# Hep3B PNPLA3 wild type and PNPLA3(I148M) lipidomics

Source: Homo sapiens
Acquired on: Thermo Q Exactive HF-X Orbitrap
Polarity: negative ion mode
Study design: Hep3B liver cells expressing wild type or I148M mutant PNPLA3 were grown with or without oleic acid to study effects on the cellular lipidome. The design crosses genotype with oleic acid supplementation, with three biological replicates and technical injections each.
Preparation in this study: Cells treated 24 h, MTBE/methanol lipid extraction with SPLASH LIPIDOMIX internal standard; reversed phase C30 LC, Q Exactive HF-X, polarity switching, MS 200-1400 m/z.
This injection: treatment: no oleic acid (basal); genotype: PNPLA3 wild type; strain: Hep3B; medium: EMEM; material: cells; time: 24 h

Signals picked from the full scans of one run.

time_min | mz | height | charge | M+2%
10.44 | 856.5326 | 9.9e4 | - | -
10.44 | 778.5232 | 8.1e4 | - | -
10.44 | 233.9302 | 6.0e4 | - | -
10.44 | 829.5460 | 4.8e4 | - | -
10.46 | 844.5961 | 3.6e5 | 1 | -
10.46 | 711.6531 | 2.6e5 | - | -
10.46 | 926.5912 | 1.1e5 | - | -
10.46 | 271.0162 | 7.0e4 | - | -
10.47 | 226.9781 | 1.4e5 | - | -
10.47 | 846.5303 | 1.4e5 | - | -
10.47 | 823.6244 | 1.1e5 | - | -
10.47 | 484.9999 | 9.6e4 | - | -
10.47 | 734.4874 | 5.8e4 | - | -
10.47 | 242.1759 | 4.8e4 | - | -
10.47 | 728.6452 | 3.7e4 | - | -
10.49 | 841.5227 | 3.2e5 | 1 | -
10.49 | 714.5525 | 2.6e5 | 1 | -
10.49 | 800.6098 | 2.5e5 | - | -
10.49 | 953.5361 | 1.6e5 | 1 | -
10.49 | 242.9433 | 1.2e5 | - | -
10.49 | 878.5797 | 1.1e5 | - | -
10.49 | 664.4196 | 9.1e4 | - | -
10.49 | 796.5914 | 8.1e4 | - | -
10.49 | 694.4303 | 8.1e4 | - | -
10.49 | 344.9791 | 7.9e4 | - | -
10.49 | 729.5356 | 5.9e4 | - | -
10.50 | 833.5193 | 3.3e5 | - | -
10.50 | 1094.6832 | 1.2e5 | 1 | -
10.50 | 699.6175 | 1.1e5 | - | -
10.50 | 902.5918 | 9.6e4 | - | -
10.50 | 248.9527 | 6.4e4 | - | -
10.53 | 869.5354 | 7.1e4 | - | -
10.53 | 220.8770 | 5.2e4 | - | -
10.53 | 216.8793 | 4.2e4 | - | -
10.55 | 794.5558 | 1.9e5 | - | -
10.55 | 864.5755 | 9.2e4 | - | -
10.56 | 816.6069 | 9.0e4 | - | -
10.57 | 1476.0974 | 1.7e5 | - | -
10.57 | 743.5946 | 1.2e5 | - | -
10.57 | 707.4871 | 1.2e5 | - | -
